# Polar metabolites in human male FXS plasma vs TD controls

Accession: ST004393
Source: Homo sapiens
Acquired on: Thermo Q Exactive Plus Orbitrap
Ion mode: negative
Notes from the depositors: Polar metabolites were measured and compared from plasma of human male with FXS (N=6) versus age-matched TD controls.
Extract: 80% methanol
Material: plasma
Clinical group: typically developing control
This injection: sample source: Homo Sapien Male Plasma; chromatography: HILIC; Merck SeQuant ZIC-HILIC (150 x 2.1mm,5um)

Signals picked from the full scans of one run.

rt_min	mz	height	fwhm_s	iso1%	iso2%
0.20	149.054	8.3e4	7	-	-
0.20	73.016	7.4e4	10	-	-
0.20	107.060	7.2e4	7	-	-
0.20	139.061	7.2e4	6	-	-
0.23	190.062	8.6e4	9	-	-
0.23	122.054	8.2e4	29	-	-
0.23	125.071	8.2e4	6	-	-
0.23	215.093	7.6e4	25	-	-
0.23	160.070	7.5e4	27	-	-
0.23	124.014	7.4e4	17	-	-
0.25	126.027	6.7e4	6	-	-
0.28	94.992	1.3e5	101	-	-
0.28	235.953	7.2e4	26	-	-
0.32	168.049	6.7e4	36	-	-
0.35	79.029	1.1e5	7	-	-
0.35	126.029	1.1e5	16	-	-
0.35	123.066	9.3e4	9	-	-
0.35	197.083	9.3e4	17	-	-
0.35	189.089	8.3e4	14	-	-
0.35	106.048	8.2e4	10	-	-
0.35	217.073	7.8e4	23	-	-
0.35	219.088	7.7e4	10	-	-
0.35	167.045	7.3e4	12	-	-
0.35	125.071	7.3e4	10	-	-
0.35	146.046	6.9e4	16	-	-
0.35	99.044	6.8e4	13	-	-
0.35	175.025	6.8e4	16	-	-
0.35	84.044	6.7e4	12	-	-
0.37	182.046	1.2e5	17	-	-
0.37	84.027	1.1e5	7	-	-
0.37	170.046	8.3e4	29	-	-
0.37	144.019	7.5e4	38	-	-
0.40	168.041	6.9e4	6	-	-
0.45	154.983	9.5e4	36	-	-
0.54	131.043	9.2e4	17	-	-
0.54	139.974	7.4e4	48	-	-
0.54	170.081	7.0e4	17	-	-
0.54	168.041	6.5e4	6	-	-
0.59	121.028	2.6e5	30	-	-
0.59	148.039	6.5e4	19	-	-
